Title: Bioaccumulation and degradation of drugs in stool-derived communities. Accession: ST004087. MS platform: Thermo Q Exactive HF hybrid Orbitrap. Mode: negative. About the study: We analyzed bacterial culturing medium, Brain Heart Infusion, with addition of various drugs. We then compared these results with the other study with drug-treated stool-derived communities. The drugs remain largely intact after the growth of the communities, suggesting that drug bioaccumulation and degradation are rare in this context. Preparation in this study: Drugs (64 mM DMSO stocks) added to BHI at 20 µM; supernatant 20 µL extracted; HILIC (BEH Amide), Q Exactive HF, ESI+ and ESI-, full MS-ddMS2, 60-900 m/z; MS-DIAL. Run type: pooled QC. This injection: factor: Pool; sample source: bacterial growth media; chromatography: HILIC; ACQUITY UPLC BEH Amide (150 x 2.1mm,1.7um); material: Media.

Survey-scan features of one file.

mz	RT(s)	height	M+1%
438.200	65	1.5e5	-
130.927	65	1.4e5	-
131.071	65	1.2e5	-
470.172	65	4.9e5	26
153.066	65	2.2e5	-
272.162	65	1.8e5	-
311.169	65	1.7e5	-
566.284	65	1.6e5	-
535.188	65	1.6e5	-
226.039	65	1.3e5	-
290.082	65	1.3e5	-
181.098	66	6.2e5	-
165.066	66	3.7e5	-
325.013	66	3.2e5	-
232.932	66	1.9e5	-
320.099	66	1.8e5	-
428.167	66	1.7e5	-
111.007	66	1.7e5	-
295.130	66	1.4e5	-
224.142	66	1.4e5	-
280.053	66	1.4e5	-
255.135	66	1.3e5	-
507.154	66	1.8e5	-
369.038	66	1.8e5	-
423.115	66	1.3e5	-
519.159	66	6.2e5	28
440.132	66	4.4e5	24
214.072	66	1.6e5	-
207.051	66	1.4e5	-
504.160	66	1.2e5	-
212.104	67	6.0e5	-
225.030	67	4.1e5	-
145.050	67	2.9e5	-
295.053	67	1.9e5	-
342.149	67	1.8e5	-
487.187	67	1.0e6	24
148.062	67	8.5e5	-
202.108	67	6.5e5	13
263.080	67	2.3e5	-
167.082	67	1.8e5	-
475.181	67	1.6e5	-
235.003	67	1.3e5	-
147.029	68	1.0e6	-
455.215	68	9.6e5	29
101.024	68	7.0e5	-
248.078	68	2.3e5	-
228.100	68	1.9e5	-
472.188	68	1.7e5	-
317.135	68	1.6e5	-
169.069	68	1.4e5	-
228.069	68	1.2e5	-
477.197	68	1.4e5	-
174.077	69	1.2e6	8
230.067	69	3.5e5	-
327.029	69	2.5e5	-
179.038	69	2.5e5	-
238.049	69	2.2e5	-
283.130	69	2.1e5	-
206.012	69	2.0e5	-
169.061	69	1.5e5	-
430.183	69	1.3e5	-
168.066	69	1.0e6	-
316.065	69	2.4e5	-
196.072	69	2.3e5	-
186.077	69	1.8e5	-
201.051	69	1.8e5	-
296.125	69	1.5e5	-
256.119	69	1.4e5	-
371.055	69	1.3e5	-
126.055	69	1.3e5	-
61.987	70	6.5e5	-
182.093	70	3.7e5	-
203.997	70	3.4e5	-
403.184	70	2.3e5	-
273.146	70	1.6e5	-
210.088	70	1.3e5	-
211.072	71	1.1e6	-
157.011	71	2.0e5	-
376.165	71	4.3e5	28
258.092	71	3.3e5	-
310.097	71	2.7e5	-
229.083	71	1.4e5	-
175.061	72	6.0e5	-
364.152	72	1.7e5	-
78.918	72	5.9e5	-
164.035	72	1.4e5	-
326.111	72	1.4e5	-
389.147	72	1.3e5	-
171.066	72	1.2e5	-
204.041	73	8.8e5	-
80.916	73	7.4e5	-
213.124	73	6.7e5	-
160.051	73	1.3e5	-
320.125	73	5.9e5	16
171.946	73	4.2e5	-
226.119	73	3.9e5	13
113.024	73	2.7e5	-
335.092	73	2.4e5	-
117.043	73	1.7e5	-
502.231	73	1.6e5	36
